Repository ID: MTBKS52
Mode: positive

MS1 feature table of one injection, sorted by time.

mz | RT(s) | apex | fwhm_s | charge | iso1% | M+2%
595.609 | 1009 | 2.9e1 | 5 | - | - | -
653.596 | 1009 | 1.9e1 | 3 | - | - | -
601.547 | 1009 | 1.9e1 | 3 | - | - | -
720.535 | 1009 | 1.4e1 | 7 | - | - | -
777.552 | 1009 | 4.7e1 | 8 | 1 | 54 | -
660.640 | 1009 | 3.5e1 | 6 | - | - | -
511.503 | 1009 | 1.7e1 | 6 | - | - | -
693.478 | 1009 | 1.5e1 | 4 | - | - | -
548.517 | 1010 | 3.8e1 | 7 | - | - | -
575.532 | 1010 | 2.9e1 | 9 | - | - | -
149.026 | 1010 | 2.7e1 | 3 | - | - | -
599.521 | 1010 | 2.2e1 | 9 | - | - | -
523.510 | 1010 | 2.1e1 | 8 | - | - | -
707.481 | 1010 | 2.1e1 | 4 | - | - | -
576.546 | 1010 | 4.4e1 | 9 | - | - | -
473.357 | 1010 | 2.2e1 | 5 | - | - | -
625.662 | 1010 | 2.0e1 | 3 | - | - | -
750.550 | 1010 | 1.9e1 | 4 | - | - | -
708.515 | 1010 | 1.9e1 | 10 | - | - | -
772.595 | 1010 | 1.8e1 | 3 | - | - | -
640.580 | 1010 | 1.4e1 | 3 | - | - | -
762.570 | 1010 | 1.1e1 | 4 | - | - | -
552.184 | 1011 | 4.7e1 | 5 | - | - | -
646.630 | 1011 | 4.4e1 | 28 | - | - | -
519.140 | 1011 | 4.1e1 | 3 | - | - | -
536.519 | 1011 | 3.8e1 | 9 | - | - | -
313.240 | 1011 | 3.2e1 | 8 | - | - | -
633.618 | 1011 | 3.0e1 | 9 | - | - | -
443.345 | 1011 | 2.6e1 | 5 | - | - | -
399.307 | 1011 | 2.5e1 | 7 | - | - | -
692.709 | 1011 | 2.0e1 | 6 | - | - | -
555.472 | 1011 | 1.8e1 | 6 | - | - | -
657.591 | 1011 | 1.8e1 | 4 | - | - | -
521.155 | 1011 | 1.6e1 | 4 | - | - | -
366.327 | 1011 | 1.3e1 | 4 | - | - | -
719.740 | 1011 | 1.0e1 | 5 | - | - | -
630.588 | 1011 | 4.1e1 | 4 | - | - | -
519.147 | 1011 | 3.5e1 | 4 | - | - | -
559.102 | 1011 | 2.4e1 | 4 | - | - | -
509.481 | 1011 | 2.4e1 | 4 | - | - | -
547.500 | 1011 | 2.2e1 | 5 | - | - | -
675.667 | 1011 | 2.1e1 | 6 | - | - | -
424.379 | 1011 | 1.2e1 | 4 | - | - | -
527.529 | 1011 | 1.2e1 | 4 | - | - | -
540.167 | 1012 | 4.6e1 | 5 | - | - | -
637.647 | 1012 | 2.4e1 | 4 | - | - | -
763.518 | 1012 | 1.5e1 | 5 | - | - | -
112.087 | 1012 | 1.4e1 | 7 | - | - | -
624.637 | 1012 | 4.7e1 | 10 | - | - | -
534.496 | 1012 | 3.1e1 | 4 | - | - | -
539.526 | 1012 | 3.0e1 | 8 | - | - | -
609.629 | 1012 | 2.7e1 | 6 | - | - | -
573.518 | 1012 | 2.3e1 | 6 | - | - | -
701.668 | 1012 | 1.9e1 | 5 | - | - | -
681.716 | 1012 | 1.2e1 | 5 | - | - | -
182.196 | 1013 | 4.4e1 | 12 | - | - | -
602.575 | 1013 | 3.1e1 | 5 | - | - | -
392.294 | 1013 | 2.9e1 | 3 | - | - | -
520.144 | 1013 | 2.3e1 | 5 | - | - | -
597.628 | 1013 | 2.2e1 | 5 | - | - | -
457.336 | 1013 | 1.7e1 | 10 | - | - | -
103.963 | 1013 | 1.7e1 | 5 | - | - | -
503.437 | 1013 | 1.2e1 | 4 | - | - | -
139.992 | 1013 | 1.0e1 | 6 | - | - | -
581.580 | 1013 | 3.5e1 | 5 | - | - | -
607.609 | 1013 | 3.2e1 | 3 | - | - | -
586.526 | 1013 | 2.5e1 | 5 | - | - | -
467.434 | 1013 | 9.1e0 | 4 | - | - | -
591.557 | 1014 | 2.8e1 | 2 | - | - | -
574.527 | 1014 | 2.8e1 | 4 | - | - | -
273.170 | 1014 | 2.2e1 | 6 | - | - | -
636.646 | 1014 | 4.5e1 | 5 | - | - | -
647.641 | 1014 | 3.2e1 | 6 | - | - | -
619.586 | 1014 | 3.0e1 | 5 | - | - | -
642.602 | 1014 | 2.7e1 | 4 | - | - | -
601.545 | 1014 | 2.0e1 | 3 | - | - | -
506.476 | 1014 | 1.9e1 | 5 | - | - | -
111.025 | 1014 | 1.6e1 | 5 | - | - | -
639.675 | 1014 | 1.2e1 | 6 | - | - | -
660.643 | 1015 | 4.4e1 | 9 | - | - | -
565.547 | 1015 | 3.9e1 | 14 | - | - | -
537.526 | 1015 | 2.7e1 | 3 | - | - | -
609.614 | 1015 | 2.4e1 | 4 | - | - | -
612.534 | 1015 | 1.7e1 | 3 | - | - | -
605.580 | 1015 | 3.4e1 | 5 | - | - | -
664.659 | 1015 | 3.4e1 | 6 | - | - | -
533.364 | 1015 | 1.8e1 | 4 | - | - | -
746.563 | 1015 | 1.6e1 | 3 | - | - | -
129.991 | 1015 | 1.4e1 | 3 | - | - | -
514.543 | 1015 | 1.2e1 | 4 | - | - | -
550.538 | 1016 | 4.2e1 | 8 | - | - | -
621.616 | 1016 | 3.4e1 | 5 | - | - | -
355.281 | 1016 | 1.7e1 | 7 | - | - | -
703.696 | 1016 | 1.3e1 | 3 | - | - | -
590.567 | 1016 | 4.8e1 | 4 | - | - | -
582.603 | 1016 | 4.4e1 | 7 | - | - | -
616.584 | 1016 | 3.8e1 | 6 | - | - | -
551.541 | 1016 | 2.8e1 | 5 | - | - | -
399.316 | 1016 | 2.5e1 | 4 | - | - | -
765.516 | 1016 | 2.3e1 | 5 | - | - | -
359.250 | 1016 | 1.5e1 | 4 | - | - | -
265.964 | 1016 | 1.5e1 | 4 | - | - | -
643.601 | 1016 | 1.4e1 | 2 | - | - | -
136.023 | 1016 | 1.3e1 | 4 | - | - | -
552.544 | 1017 | 4.4e1 | 9 | - | - | -
562.539 | 1017 | 4.4e1 | 8 | - | - | -
217.114 | 1017 | 2.7e1 | 4 | - | - | -
657.596 | 1017 | 1.9e1 | 4 | - | - | -
575.417 | 1017 | 1.4e1 | 5 | - | - | -
621.444 | 1017 | 1.3e1 | 4 | - | - | -
495.468 | 1017 | 1.3e1 | 3 | - | - | -
638.661 | 1017 | 4.1e1 | 8 | - | - | -
522.511 | 1017 | 3.4e1 | 6 | - | - | -
651.673 | 1017 | 3.0e1 | 5 | - | - | -
102.092 | 1017 | 2.2e1 | 8 | - | - | -
415.303 | 1017 | 2.1e1 | 5 | - | - | -
716.734 | 1017 | 1.5e1 | 6 | - | - | -
584.628 | 1017 | 1.2e1 | 3 | - | - | -
445.323 | 1018 | 3.7e1 | 3 | - | - | -
663.468 | 1018 | 3.0e1 | 5 | - | - | -
691.686 | 1018 | 1.6e1 | 7 | - | - | -
560.514 | 1018 | 2.9e1 | 8 | - | - | -
690.694 | 1018 | 2.9e1 | 6 | - | - | -
663.482 | 1018 | 2.9e1 | 7 | - | - | -
149.027 | 1018 | 1.7e1 | 4 | - | - | -
536.528 | 1019 | 3.1e1 | 3 | - | - | -
567.575 | 1019 | 2.8e1 | 4 | - | - | -
553.556 | 1019 | 2.8e1 | 5 | - | - | -
640.591 | 1019 | 2.7e1 | 4 | - | - | -
570.477 | 1019 | 2.7e1 | 7 | - | - | -
586.530 | 1019 | 2.5e1 | 4 | - | - | -
414.282 | 1019 | 2.0e1 | 5 | - | - | -
665.692 | 1019 | 1.3e1 | 4 | - | - | -
124.088 | 1019 | 1.2e1 | 6 | - | - | -
555.458 | 1019 | 1.1e1 | 3 | - | - | -
170.102 | 1019 | 1.4e1 | 4 | - | - | -
614.492 | 1020 | 4.0e1 | 4 | - | - | -
525.518 | 1020 | 2.6e1 | 7 | - | - | -
1024.692 | 1020 | 1.9e1 | 4 | - | - | -
970.633 | 1020 | 1.8e1 | 4 | - | - | -
520.489 | 1020 | 1.6e1 | 2 | - | - | -
303.308 | 1020 | 3.2e1 | 3 | - | - | -
544.495 | 1020 | 2.0e1 | 4 | - | - | -
415.292 | 1020 | 1.7e1 | 4 | - | - | -
555.575 | 1020 | 1.6e1 | 4 | - | - | -
475.396 | 1020 | 1.1e1 | 5 | - | - | -
376.321 | 1021 | 2.4e1 | 4 | - | - | -
686.464 | 1021 | 2.4e1 | 3 | - | - | -
494.471 | 1021 | 2.3e1 | 4 | - | - | -
533.381 | 1021 | 2.2e1 | 4 | - | - | -
529.443 | 1021 | 1.7e1 | 4 | - | - | -
519.464 | 1021 | 1.7e1 | 4 | - | - | -
685.447 | 1021 | 3.9e1 | 5 | - | - | -
615.550 | 1021 | 3.3e1 | 3 | - | - | -
969.652 | 1021 | 3.2e1 | 4 | - | - | -
487.371 | 1021 | 2.7e1 | 5 | - | - | -
626.548 | 1021 | 2.7e1 | 3 | - | - | -
963.594 | 1021 | 2.6e1 | 3 | - | - | -
623.527 | 1021 | 2.5e1 | 12 | - | - | -
916.471 | 1021 | 2.3e1 | 8 | - | - | -
1028.572 | 1021 | 2.3e1 | 8 | - | - | -
977.538 | 1021 | 2.1e1 | 5 | - | - | -
707.494 | 1021 | 2.0e1 | 5 | - | - | -
440.360 | 1021 | 1.9e1 | 8 | - | - | -
1275.929 | 1021 | 1.7e1 | 3 | - | - | -
646.635 | 1022 | 4.4e1 | 3 | - | - | -
1066.590 | 1022 | 4.1e1 | 4 | - | - | -
146.982 | 1022 | 3.3e1 | 3 | - | - | -
526.540 | 1022 | 3.2e1 | 6 | - | - | -
510.504 | 1022 | 3.2e1 | 13 | - | - | -
666.697 | 1022 | 3.1e1 | 7 | - | - | -
949.509 | 1022 | 2.5e1 | 6 | - | - | -
698.662 | 1022 | 2.4e1 | 8 | - | - | -
614.584 | 1022 | 2.4e1 | 5 | - | - | -
982.653 | 1022 | 2.1e1 | 3 | - | - | -
998.651 | 1022 | 1.9e1 | 3 | - | - | -
909.474 | 1022 | 1.7e1 | 6 | - | - | -
609.611 | 1022 | 4.3e1 | 7 | - | - | -
598.529 | 1022 | 3.5e1 | 4 | - | - | -
603.574 | 1022 | 2.9e1 | 6 | - | - | -
533.489 | 1022 | 2.7e1 | 12 | - | - | -
661.652 | 1022 | 2.4e1 | 5 | - | - | -
848.504 | 1022 | 2.4e1 | 6 | - | - | -
967.547 | 1022 | 2.4e1 | 5 | - | - | -
950.535 | 1022 | 2.4e1 | 5 | - | - | -
429.327 | 1022 | 2.4e1 | 4 | - | - | -
643.582 | 1022 | 2.1e1 | 3 | - | - | -
327.247 | 1022 | 2.1e1 | 4 | - | - | -
414.270 | 1022 | 1.5e1 | 3 | - | - | -
674.664 | 1023 | 4.4e1 | 16 | - | - | -
577.559 | 1023 | 4.3e1 | 8 | - | - | -
1027.570 | 1023 | 3.8e1 | 7 | - | - | -
607.589 | 1023 | 3.5e1 | 5 | - | - | -
647.624 | 1023 | 3.2e1 | 7 | - | - | -
619.441 | 1023 | 2.4e1 | 4 | - | - | -
927.499 | 1023 | 2.3e1 | 5 | - | - | -
573.505 | 1023 | 2.3e1 | 6 | - | - | -
712.664 | 1023 | 2.1e1 | 6 | - | - | -
692.717 | 1023 | 2.1e1 | 6 | - | - | -
509.478 | 1023 | 1.9e1 | 3 | - | - | -
